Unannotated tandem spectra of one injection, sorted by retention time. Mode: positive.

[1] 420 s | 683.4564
89.064(51.8%) 102.072(17.1%) 121.070(30.8%) 124.087(17.5%)
133.092(100.0%) 144.083(24.4%) 147.087(17.5%) 165.099(18.1%)
166.098(18.3%) 177.120(45.6%) 247.217(60.4%) 291.245(41.8%)
407.222(18.5%) 451.250(22.2%) 495.278(13.7%) 680.430(94.4%)
680.933(69.8%) 681.435(38.2%)

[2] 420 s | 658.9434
89.064(59.6%) 102.073(14.0%) 121.070(35.0%) 124.086(16.5%)
133.092(100.0%) 144.083(20.2%) 147.087(19.0%) 165.098(18.1%)
166.098(21.5%) 177.120(47.3%) 221.149(12.3%) 247.216(64.1%)
248.220(12.9%) 291.244(50.4%) 407.222(18.0%) 451.250(21.2%)
495.277(16.3%) 575.435(11.9%)

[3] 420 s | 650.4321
87.048(12.7%) 89.064(58.8%) 121.070(36.7%) 133.092(100.0%)
144.083(19.1%) 147.087(18.9%) 149.102(16.8%) 165.098(19.5%)
166.098(14.6%) 177.120(46.8%) 184.081(24.3%) 221.148(12.3%)
247.216(65.8%) 291.244(43.6%) 407.219(29.7%) 451.249(32.2%)
495.276(23.3%) 625.380(12.9%)

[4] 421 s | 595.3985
89.064(39.3%) 121.070(32.2%) 124.086(10.4%) 133.091(58.2%)
144.084(15.8%) 147.086(13.6%) 165.098(13.7%) 166.097(9.0%)
177.120(27.5%) 247.216(37.2%) 291.244(21.6%) 407.219(14.0%)
451.247(14.2%) 495.274(10.9%) 592.371(100.0%) 592.874(67.2%)
593.374(37.3%) 593.873(9.2%)

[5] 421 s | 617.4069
89.064(40.6%) 121.070(33.6%) 124.086(14.7%) 133.091(65.4%)
144.083(15.4%) 147.086(15.7%) 149.103(11.4%) 165.098(18.6%)
166.097(10.6%) 177.119(32.0%) 247.216(40.9%) 291.244(25.7%)
407.219(14.7%) 451.248(15.2%) 540.027(12.2%) 614.384(100.0%)
614.888(65.5%) 615.389(35.3%)

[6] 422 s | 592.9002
89.063(66.3%) 102.072(16.1%) 121.070(53.6%) 124.086(16.8%)
133.091(100.0%) 144.084(24.7%) 147.087(20.9%) 149.102(14.6%)
165.098(24.8%) 166.098(18.6%) 177.119(46.2%) 188.111(13.0%)
221.147(13.1%) 247.216(65.6%) 291.243(40.3%) 407.220(22.8%)
451.249(23.7%) 495.278(17.9%)

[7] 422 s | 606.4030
89.064(72.8%) 121.070(39.9%) 133.091(100.0%) 144.083(18.7%)
147.086(27.7%) 149.065(19.0%) 149.102(20.5%) 163.082(18.7%)
165.098(24.7%) 177.119(46.3%) 247.216(75.1%) 248.219(16.0%)
291.244(53.2%) 363.192(15.8%) 365.152(19.5%) 407.220(39.0%)
451.247(39.8%) 495.277(24.3%)

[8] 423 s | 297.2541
67.057(7.6%) 79.058(9.2%) 81.074(26.2%) 91.058(5.3%)
93.074(11.7%) 95.090(36.5%) 107.090(10.3%) 109.105(22.5%)
121.106(8.3%) 123.122(5.2%) 127.117(5.9%) 135.123(17.2%)
149.138(6.3%) 153.134(5.3%) 155.150(23.3%) 169.130(100.0%)
170.133(9.1%) 279.243(7.6%)

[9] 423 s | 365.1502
83.089(2.2%) 85.107(2.9%) 89.063(4.3%) 95.091(2.6%)
105.039(4.6%) 105.076(2.1%) 127.081(2.0%) 149.065(9.7%)
159.123(2.7%) 163.084(2.2%) 197.022(2.7%) 215.032(3.1%)
243.111(11.3%) 275.159(2.2%) 365.149(100.0%)

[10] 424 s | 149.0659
77.043(28.8%) 78.047(4.3%) 95.053(29.8%) 105.040(100.0%)
106.045(11.0%) 149.067(19.6%)

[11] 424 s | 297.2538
67.058(3.9%) 79.058(5.4%) 81.074(17.6%) 93.074(7.6%)
95.089(26.7%) 107.090(7.5%) 109.106(13.2%) 121.107(7.4%)
131.091(3.7%) 135.122(8.9%) 139.117(5.1%) 141.134(5.6%)
151.154(3.7%) 169.129(18.9%) 169.165(31.5%) 183.145(100.0%)
184.149(8.3%) 251.245(15.2%)

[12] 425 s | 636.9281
89.063(56.3%) 121.070(31.8%) 133.091(100.0%) 144.084(24.1%)
147.086(21.9%) 165.098(18.3%) 166.097(20.2%) 177.119(41.5%)
184.080(51.7%) 247.214(53.7%) 291.243(50.9%) 337.118(59.9%)
338.121(21.9%) 407.221(20.8%) 451.246(16.3%) 633.353(16.2%)
633.443(19.9%) 634.446(17.4%)

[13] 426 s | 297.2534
67.057(4.3%) 69.074(3.8%) 79.058(7.5%) 81.074(18.5%)
83.089(6.4%) 93.074(9.5%) 95.090(28.8%) 107.090(8.5%)
109.106(19.2%) 113.064(3.8%) 121.106(10.2%) 135.122(9.6%)
141.133(6.3%) 153.134(13.9%) 169.165(33.5%) 183.145(100.0%)
184.148(10.1%) 251.246(17.2%)

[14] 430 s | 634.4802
85.107(8.5%) 89.064(34.7%) 121.070(23.9%) 133.092(100.0%)
135.088(9.5%) 144.084(9.6%) 147.088(19.1%) 165.099(16.5%)
177.121(35.3%) 209.127(9.3%) 221.149(12.7%) 247.217(58.3%)
248.220(14.4%) 261.233(11.9%) 291.245(61.0%) 292.248(11.4%)
337.121(38.0%) 617.453(18.4%)

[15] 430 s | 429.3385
324.341(100.0%) 325.345(23.3%) 429.339(26.0%)

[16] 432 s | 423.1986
301.157(24.9%) 302.161(4.2%) 324.343(100.0%) 371.227(3.3%)
420.300(22.1%) 421.305(6.2%) 423.200(70.4%)

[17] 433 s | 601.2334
89.064(2.3%) 105.039(0.7%) 121.072(0.9%) 133.092(4.4%)
149.067(1.0%) 163.083(1.7%) 177.121(2.3%) 233.090(20.9%)
234.093(2.4%) 261.123(1.0%) 261.236(1.2%) 365.155(1.5%)
381.113(22.7%) 382.117(4.7%) 479.190(7.6%) 480.194(2.7%)
599.386(2.3%) 601.234(100.0%)

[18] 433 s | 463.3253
89.065(5.1%) 102.074(1.3%) 111.046(1.2%) 133.093(3.0%)
163.084(1.3%) 186.098(1.1%) 199.102(1.2%) 289.181(1.1%)
333.205(1.1%) 337.178(1.9%) 377.210(1.5%) 415.202(3.3%)
433.216(6.4%) 434.218(1.1%) 451.223(3.5%) 461.237(20.8%)
461.306(1.4%) 463.325(100.0%)

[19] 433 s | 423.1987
85.108(4.3%) 133.094(3.5%) 180.999(6.2%) 301.156(14.9%)
302.159(3.7%) 324.342(100.0%) 325.348(3.1%) 420.300(23.3%)
421.303(4.9%) 423.198(32.3%)

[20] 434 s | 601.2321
89.063(2.7%) 121.070(0.9%) 133.092(4.5%) 149.067(1.4%)
177.121(2.2%) 233.090(15.4%) 234.093(1.9%) 261.123(1.5%)
261.234(0.8%) 365.153(1.9%) 381.112(18.6%) 382.115(3.7%)
415.271(0.8%) 421.147(1.3%) 479.189(15.6%) 480.194(4.8%)
599.383(2.1%) 601.232(100.0%)

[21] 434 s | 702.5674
71.091(5.9%) 85.105(10.4%) 89.064(44.6%) 113.138(7.6%)
117.096(8.6%) 127.155(6.8%) 133.092(100.0%) 134.097(8.4%)
175.105(6.6%) 177.121(57.4%) 178.124(6.7%) 221.149(18.3%)
315.306(11.2%) 365.153(10.9%) 503.329(9.0%) 685.542(29.0%)
686.547(10.3%) 702.569(46.9%)

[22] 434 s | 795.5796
89.064(1.0%) 133.093(2.5%) 177.120(0.9%) 311.309(1.1%)
792.633(0.7%) 793.560(1.2%) 795.581(100.0%)

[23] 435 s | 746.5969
85.106(10.6%) 87.049(6.2%) 89.065(39.6%) 99.122(5.3%)
113.138(7.3%) 117.097(8.9%) 127.154(6.4%) 131.076(5.9%)
133.092(100.0%) 134.095(5.8%) 177.121(55.1%) 221.149(13.7%)
265.178(8.0%) 311.310(5.3%) 315.303(7.9%) 729.570(25.3%)
730.576(9.0%) 746.597(58.2%)

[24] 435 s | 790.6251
85.105(8.0%) 87.048(8.2%) 89.064(40.4%) 113.137(6.3%)
117.097(7.4%) 127.154(7.1%) 133.093(100.0%) 134.095(9.3%)
175.106(6.9%) 177.121(50.4%) 221.149(16.4%) 265.179(6.9%)
271.275(6.9%) 311.310(6.5%) 315.304(9.7%) 773.598(22.1%)
774.602(9.8%) 790.626(66.6%)

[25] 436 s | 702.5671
85.106(10.6%) 87.049(6.1%) 89.064(49.1%) 99.121(6.0%)
113.137(9.1%) 117.097(5.8%) 127.154(6.4%) 133.092(100.0%)
134.097(7.1%) 177.120(46.1%) 221.149(14.2%) 271.275(5.9%)
315.303(6.2%) 365.152(6.9%) 503.327(6.2%) 685.540(25.3%)
686.544(9.4%) 702.567(44.5%)

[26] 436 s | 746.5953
85.106(8.1%) 89.064(42.7%) 113.138(7.4%) 117.097(6.7%)
127.153(6.8%) 133.092(100.0%) 134.096(7.9%) 177.120(51.8%)
221.148(13.7%) 227.248(6.8%) 265.176(7.3%) 271.276(6.8%)
311.310(6.9%) 315.306(7.0%) 547.353(5.9%) 729.568(28.3%)
730.571(11.8%) 746.595(58.3%)

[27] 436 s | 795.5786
89.064(0.8%) 133.092(1.7%) 177.121(0.9%) 792.628(0.7%)
793.560(0.7%) 795.579(100.0%)

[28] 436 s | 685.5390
71.090(5.4%) 85.106(13.2%) 87.049(5.8%) 89.064(47.1%)
99.122(5.0%) 113.138(8.0%) 117.096(7.2%) 131.076(5.4%)
133.092(100.0%) 134.095(8.3%) 177.121(55.3%) 221.150(10.0%)
265.176(4.9%) 271.278(3.7%) 315.303(3.6%) 355.297(4.3%)
683.459(40.6%) 683.941(5.9%)

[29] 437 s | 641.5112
85.106(11.5%) 89.064(47.5%) 99.121(4.8%) 111.121(3.9%)
113.139(4.9%) 117.096(5.4%) 125.139(3.7%) 127.154(4.9%)
133.092(100.0%) 134.095(5.2%) 149.066(4.5%) 177.121(43.2%)
178.122(3.6%) 183.219(3.9%) 221.147(10.4%) 261.231(3.7%)
639.433(46.3%) 639.912(4.1%)

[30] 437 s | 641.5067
71.090(9.8%) 85.105(18.4%) 87.049(4.7%) 89.064(61.2%)
90.067(4.5%) 97.105(3.7%) 99.121(5.6%) 113.136(5.4%)
117.095(8.6%) 127.154(6.5%) 133.091(100.0%) 134.094(4.0%)
177.119(40.4%) 183.219(4.2%) 221.148(9.2%) 261.233(4.9%)
639.430(34.3%) 639.907(6.5%)

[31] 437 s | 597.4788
71.089(7.3%) 85.105(16.1%) 89.063(69.8%) 90.068(4.8%)
111.124(5.4%) 113.138(4.6%) 117.096(5.8%) 133.091(100.0%)
134.095(8.4%) 149.066(9.8%) 177.119(46.9%) 221.146(6.3%)
233.088(4.8%) 381.107(6.0%) 415.269(5.4%) 428.290(4.7%)
595.403(47.6%) 595.877(5.3%)

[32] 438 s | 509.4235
71.090(6.7%) 83.090(4.7%) 85.104(15.5%) 87.049(3.8%)
89.064(52.6%) 117.094(4.6%) 133.091(73.5%) 134.094(5.7%)
142.063(3.2%) 144.081(3.7%) 177.118(26.4%) 221.147(4.2%)
277.107(3.5%) 283.185(6.5%) 289.174(4.8%) 327.215(6.4%)
340.232(5.5%) 507.347(100.0%)

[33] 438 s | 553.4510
71.090(10.6%) 85.105(19.0%) 87.047(5.0%) 89.063(66.8%)
99.121(5.4%) 111.122(7.1%) 113.137(6.5%) 131.075(5.1%)
133.091(100.0%) 134.093(6.5%) 144.083(5.6%) 177.119(38.8%)
221.146(9.9%) 283.186(5.8%) 333.200(7.0%) 371.243(8.5%)
384.262(6.3%) 551.375(63.9%)

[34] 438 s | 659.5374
85.105(12.5%) 89.064(42.6%) 99.121(5.3%) 113.137(8.7%)
117.095(8.3%) 127.153(6.6%) 133.091(100.0%) 134.095(7.0%)
177.119(57.8%) 178.123(5.6%) 221.147(14.8%) 265.175(5.5%)
271.275(8.2%) 315.304(8.2%) 459.296(12.1%) 641.507(29.8%)
642.513(10.6%) 659.536(13.0%)

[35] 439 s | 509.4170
71.088(14.6%) 83.088(5.5%) 85.103(22.3%) 87.046(5.5%)
89.063(99.2%) 90.066(12.3%) 107.072(6.8%) 111.119(6.3%)
133.089(100.0%) 134.093(10.3%) 177.116(36.4%) 239.155(8.3%)
283.183(6.1%) 289.168(8.3%) 327.207(7.8%) 333.195(10.3%)
375.211(5.5%) 507.339(93.7%)

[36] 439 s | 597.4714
71.089(6.1%) 85.104(15.9%) 87.047(4.6%) 89.062(75.7%)
99.120(6.0%) 107.073(4.2%) 111.120(4.4%) 113.136(5.7%)
117.093(5.1%) 133.089(100.0%) 134.093(8.4%) 149.062(4.0%)
177.117(37.3%) 221.144(6.4%) 362.242(4.2%) 415.266(5.8%)
563.337(4.1%) 595.395(18.2%)

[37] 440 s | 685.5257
71.088(6.1%) 85.104(12.7%) 87.047(5.3%) 89.063(53.6%)
90.065(4.0%) 99.119(6.0%) 117.094(6.3%) 127.152(4.9%)
133.089(100.0%) 175.101(4.6%) 177.117(42.4%) 183.216(6.1%)
221.143(9.3%) 271.268(4.5%) 315.297(4.9%) 503.318(4.0%)
651.393(5.9%) 683.449(9.6%)

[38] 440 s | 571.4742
71.088(6.4%) 85.104(14.2%) 89.062(52.2%) 99.120(5.7%)
113.136(6.6%) 127.152(5.8%) 133.090(100.0%) 134.093(4.8%)
177.117(47.8%) 178.121(5.1%) 221.143(8.7%) 271.269(6.6%)
283.182(5.1%) 315.298(6.1%) 327.210(6.9%) 371.237(19.6%)
553.444(24.7%) 554.448(11.4%)

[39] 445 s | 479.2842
89.062(7.5%) 133.088(7.9%) 137.002(50.8%) 147.024(5.1%)
155.014(3.4%) 175.019(3.2%) 191.014(19.1%) 193.066(5.2%)
200.998(11.3%) 219.009(100.0%) 220.012(9.1%) 237.020(11.3%)
275.072(7.4%) 293.083(10.8%) 349.146(7.9%)

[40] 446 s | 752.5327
751.529(100.0%) 752.533(38.6%)

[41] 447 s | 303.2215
71.015(27.8%) 89.025(100.0%) 90.030(3.2%) 99.010(5.2%)
145.088(17.8%)

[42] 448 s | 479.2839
85.102(4.7%) 89.062(16.5%) 133.088(31.3%) 137.002(49.5%)
147.024(5.5%) 177.115(9.9%) 191.014(19.2%) 193.065(4.4%)
200.999(10.8%) 219.009(100.0%) 220.011(6.8%) 237.019(10.1%)
275.074(5.2%) 283.179(11.2%) 293.083(8.5%) 349.147(6.8%)
469.180(4.7%) 477.324(7.3%)

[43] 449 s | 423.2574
134.987(10.0%) 152.998(40.1%) 162.982(32.1%) 180.993(100.0%)
181.997(4.7%) 199.004(15.5%) 237.057(5.0%)

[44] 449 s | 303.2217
71.014(21.3%) 89.026(100.0%) 99.010(9.5%) 145.089(20.6%)
155.072(4.8%) 178.999(3.9%) 204.023(3.0%) 205.018(3.9%)
249.045(7.5%) 293.073(4.8%)

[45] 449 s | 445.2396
179.071(12.9%) 259.039(11.7%) 315.102(14.6%) 333.113(9.1%)
343.170(3.5%) 371.166(3.1%) 389.177(20.5%) 390.181(3.4%)
443.342(100.0%) 445.240(44.1%)

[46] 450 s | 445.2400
179.071(9.7%) 259.038(8.6%) 315.103(10.9%) 333.113(6.7%)
389.176(14.7%) 443.342(100.0%) 445.240(32.2%)

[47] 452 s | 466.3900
71.088(17.2%) 85.104(25.4%) 89.062(100.0%) 133.088(92.6%)
134.092(5.0%) 151.098(5.8%) 152.996(9.5%) 162.982(11.7%)
177.114(31.8%) 180.992(51.7%) 183.213(5.7%) 195.128(5.2%)
199.003(9.4%) 237.059(5.0%) 239.152(6.8%) 252.170(32.5%)
283.181(12.6%) 431.251(7.4%)

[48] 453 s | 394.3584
71.088(16.7%) 81.071(4.9%) 85.103(35.4%) 89.062(100.0%)
107.072(9.4%) 121.101(6.6%) 127.152(5.0%) 133.088(74.7%)
134.092(5.8%) 147.039(8.7%) 151.099(24.0%) 157.106(5.9%)
159.119(6.3%) 177.115(15.3%) 183.216(5.8%) 195.126(73.1%)
230.156(11.7%) 377.333(9.4%)

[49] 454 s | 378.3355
71.088(17.1%) 72.090(3.0%) 85.103(28.9%) 89.062(100.0%)
90.065(7.6%) 95.088(3.5%) 99.119(4.4%) 107.074(7.8%)
127.151(3.7%) 133.089(62.0%) 134.092(6.7%) 151.102(12.2%)
177.117(5.7%) 195.125(34.1%) 230.161(8.6%)

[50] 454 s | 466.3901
71.088(19.1%) 85.103(20.6%) 89.062(100.0%) 90.066(6.7%)
117.094(6.0%) 133.089(69.4%) 134.090(4.3%) 161.066(4.6%)
177.116(25.6%) 180.992(26.7%) 195.126(4.3%) 199.005(5.3%)
239.152(6.2%) 252.171(11.2%) 283.182(11.2%) 333.195(4.9%)
431.251(11.0%) 463.301(4.9%)

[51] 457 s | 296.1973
137.014(6.1%) 139.054(6.6%) 145.020(10.1%) 148.060(7.7%)
161.068(33.8%) 163.031(26.5%) 181.040(28.1%) 183.079(27.6%)
189.047(23.1%) 205.096(30.8%) 207.057(57.0%) 225.070(14.8%)
233.074(39.0%) 251.085(74.4%) 252.089(7.4%) 274.182(14.2%)
277.100(40.2%) 296.197(100.0%)

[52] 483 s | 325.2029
135.117(10.2%) 186.224(87.5%) 187.229(12.2%) 207.055(10.3%)
251.083(17.4%) 277.098(16.0%) 325.208(100.0%)

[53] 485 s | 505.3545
101.063(3.0%) 105.035(1.1%) 149.062(0.9%) 156.079(1.7%)
186.086(1.0%) 337.157(1.0%) 377.200(1.2%) 461.306(1.2%)
502.385(19.9%) 503.341(5.1%) 503.386(7.7%) 503.840(1.1%)
505.355(100.0%)

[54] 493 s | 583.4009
89.061(1.6%) 117.093(2.3%) 177.114(1.6%) 180.992(7.2%)
235.005(5.6%) 236.009(1.8%) 244.986(2.5%) 262.998(11.8%)
264.003(4.4%) 277.073(2.5%) 295.087(2.0%) 323.079(3.2%)
389.254(3.3%) 447.296(2.9%) 563.382(1.9%) 580.387(3.1%)
581.389(2.8%) 583.399(100.0%)

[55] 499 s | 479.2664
107.089(3.2%) 125.097(4.1%) 251.052(4.6%) 252.053(5.8%)
307.110(7.0%) 308.117(6.7%) 363.172(4.6%) 364.174(6.3%)
367.139(11.7%) 383.327(2.9%) 423.204(44.5%) 424.204(11.5%)
425.216(4.2%) 476.343(7.6%) 477.336(9.2%) 479.267(100.0%)

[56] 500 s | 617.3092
269.137(9.9%) 331.956(8.0%) 393.972(17.0%) 413.982(11.6%)
415.973(14.3%) 431.109(19.3%) 455.990(8.3%) 475.999(15.9%)
477.992(27.1%) 487.170(9.7%) 540.012(70.2%) 558.020(23.8%)
561.250(26.0%) 562.258(7.4%) 613.930(15.1%) 614.431(21.0%)
615.449(21.1%) 617.311(100.0%)

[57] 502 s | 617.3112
167.070(5.3%) 179.070(9.9%) 259.037(14.2%) 269.138(26.6%)
275.034(9.0%) 315.101(32.2%) 316.103(4.5%) 331.095(6.4%)
333.112(4.4%) 389.174(9.7%) 477.994(5.8%) 487.175(6.0%)
515.243(4.1%) 540.009(14.6%) 543.237(7.6%) 558.023(4.9%)
561.248(11.2%) 617.312(100.0%)

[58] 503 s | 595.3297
89.024(6.7%) 99.009(27.2%) 145.088(4.6%) 152.997(15.4%)
155.071(17.2%) 162.981(16.8%) 173.083(7.6%) 175.136(4.5%)
180.992(100.0%) 199.003(22.8%) 237.054(8.2%) 253.051(6.2%)
262.997(21.2%) 293.120(5.1%) 353.064(8.4%) 409.128(10.2%)
449.200(4.9%) 593.408(5.8%)

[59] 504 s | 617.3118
177.031(5.1%) 179.070(13.4%) 259.038(14.7%) 269.139(24.6%)
275.032(8.5%) 315.100(32.8%) 316.105(4.7%) 331.096(10.4%)
333.110(5.9%) 389.173(17.7%) 393.975(6.0%) 477.993(8.8%)
540.010(21.4%) 543.239(6.7%) 558.024(8.9%) 561.247(13.3%)
613.926(4.7%) 617.313(100.0%)

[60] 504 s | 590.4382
87.045(10.1%) 99.082(4.9%) 108.088(3.5%) 117.092(12.6%)
137.109(3.9%) 157.123(5.4%) 163.055(4.1%) 175.135(12.5%)
180.992(10.0%) 209.061(5.6%) 265.122(3.6%) 379.213(4.5%)
587.420(100.0%) 588.423(54.6%)

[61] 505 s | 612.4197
99.009(2.1%) 117.088(1.6%) 155.073(2.4%) 175.134(3.3%)
180.991(5.4%) 209.059(1.6%) 259.039(1.7%) 269.139(3.7%)
275.032(1.8%) 315.100(5.3%) 389.171(2.8%) 389.253(2.8%)
505.337(2.5%) 561.247(3.5%) 563.378(2.7%) 609.331(2.2%)
609.416(5.5%) 612.420(100.0%)

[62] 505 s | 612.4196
99.008(2.4%) 117.092(5.1%) 155.071(2.6%) 175.138(2.8%)
179.068(2.3%) 180.992(9.4%) 259.035(3.2%) 269.139(5.1%)
275.033(2.7%) 311.295(2.1%) 315.102(6.5%) 331.215(2.0%)
389.174(6.3%) 505.335(2.3%) 561.248(3.3%) 609.331(2.4%)
609.409(5.5%) 612.420(100.0%)

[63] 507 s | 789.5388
89.060(0.6%) 133.089(1.6%) 184.076(4.7%) 185.082(0.7%)
309.282(4.6%) 310.285(6.0%) 311.290(1.5%) 337.109(2.1%)
365.144(0.8%) 445.230(0.7%) 475.317(1.4%) 476.324(0.9%)
551.325(3.7%) 552.329(1.5%) 786.525(0.9%) 787.420(0.7%)
787.501(1.8%) 789.540(100.0%)

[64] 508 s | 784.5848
89.061(3.7%) 133.087(14.0%) 149.060(3.7%) 184.076(38.6%)
309.283(100.0%) 310.283(20.9%) 311.295(3.2%) 353.308(3.6%)
445.233(3.9%) 551.322(5.1%) 780.885(4.5%) 781.401(10.2%)
781.494(3.3%) 781.893(4.8%) 784.575(7.4%)

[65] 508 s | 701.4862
184.075(1.2%) 309.282(1.3%) 310.286(2.9%) 311.290(1.5%)
365.135(0.8%) 699.440(0.5%) 699.482(0.7%) 701.487(100.0%)

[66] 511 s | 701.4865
89.062(0.8%) 133.087(1.0%) 163.077(1.2%) 177.115(1.6%)
184.077(5.9%) 309.284(1.9%) 310.284(2.7%) 311.287(2.1%)
337.107(1.1%) 339.293(0.7%) 365.138(2.7%) 625.362(0.7%)
698.520(0.7%) 699.368(0.9%) 699.424(1.3%) 699.466(1.9%)
699.834(0.8%) 701.487(100.0%)

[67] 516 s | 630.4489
99.081(24.2%) 115.078(17.6%) 117.092(100.0%) 149.061(32.5%)
157.123(29.4%) 175.135(63.7%) 233.177(33.8%) 313.204(16.1%)
331.211(21.1%) 389.256(32.3%) 447.295(37.5%) 505.336(29.0%)
563.382(26.0%) 621.428(30.5%) 627.298(48.7%) 627.435(23.5%)
627.799(20.4%) 628.306(17.9%)

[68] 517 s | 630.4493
99.082(14.6%) 115.077(18.3%) 117.092(100.0%) 149.061(34.9%)
157.107(15.1%) 157.125(22.5%) 175.135(54.6%) 233.177(23.3%)
313.200(22.3%) 331.210(27.0%) 389.255(47.9%) 447.297(56.6%)
505.338(36.3%) 563.381(31.9%) 621.424(29.0%) 627.305(18.9%)
627.454(19.3%) 627.801(14.1%)

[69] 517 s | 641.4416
117.093(3.9%) 157.106(1.4%) 175.134(3.1%) 233.176(1.3%)
297.281(2.3%) 303.145(1.3%) 313.197(1.6%) 325.201(6.2%)
337.106(4.2%) 338.110(1.2%) 389.251(1.8%) 447.300(2.6%)
505.334(1.6%) 563.381(2.0%) 621.422(1.1%) 638.433(1.4%)
639.426(1.3%) 641.440(100.0%)

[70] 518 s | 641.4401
117.092(5.0%) 157.106(1.5%) 175.135(3.9%) 186.127(1.6%)
233.174(1.3%) 303.144(2.6%) 325.202(8.6%) 331.215(2.0%)
337.107(4.2%) 338.115(1.5%) 389.252(4.3%) 447.294(3.4%)
505.334(2.3%) 563.379(2.0%) 621.425(2.3%) 638.423(1.9%)
639.427(1.2%) 641.441(100.0%)

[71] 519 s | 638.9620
117.092(100.0%) 157.122(25.8%) 175.134(65.7%) 186.126(22.3%)
233.178(35.0%) 303.141(24.5%) 313.196(28.6%) 325.201(78.9%)
337.106(70.3%) 338.109(26.7%) 389.254(67.8%) 447.300(64.1%)
505.336(45.2%) 563.385(32.8%) 621.422(32.9%) 635.419(94.4%)
636.422(59.8%) 637.429(55.2%)

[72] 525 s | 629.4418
97.066(19.8%) 115.076(95.9%) 117.092(17.0%) 149.062(100.0%)
150.065(11.4%) 173.118(13.2%) 255.161(12.9%) 267.016(10.8%)
311.188(13.4%) 369.228(10.1%) 387.235(26.9%) 388.245(9.6%)
389.250(10.9%) 445.282(15.2%) 503.313(12.2%) 626.399(11.0%)
626.925(13.6%) 627.446(27.5%)

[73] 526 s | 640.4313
89.063(3.3%) 115.074(7.5%) 121.103(2.8%) 133.088(4.8%)
157.125(2.6%) 227.202(3.7%) 311.296(3.1%) 325.202(25.5%)
326.201(4.8%) 337.108(17.2%) 338.116(4.0%) 389.259(3.2%)
637.371(3.8%) 637.427(7.3%) 637.505(4.8%) 637.933(2.5%)
638.427(3.6%) 640.431(100.0%)

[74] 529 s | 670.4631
117.092(3.4%) 149.061(1.6%) 157.105(1.2%) 175.135(3.5%)
233.178(1.6%) 325.203(1.3%) 331.211(1.1%) 365.141(2.7%)
371.244(1.3%) 389.255(3.2%) 447.296(2.9%) 505.339(2.3%)
563.387(1.7%) 564.388(1.0%) 621.420(1.8%) 667.434(1.3%)
667.516(2.1%) 670.463(100.0%)

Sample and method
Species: Homo sapiens
MS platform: maXis
Preparation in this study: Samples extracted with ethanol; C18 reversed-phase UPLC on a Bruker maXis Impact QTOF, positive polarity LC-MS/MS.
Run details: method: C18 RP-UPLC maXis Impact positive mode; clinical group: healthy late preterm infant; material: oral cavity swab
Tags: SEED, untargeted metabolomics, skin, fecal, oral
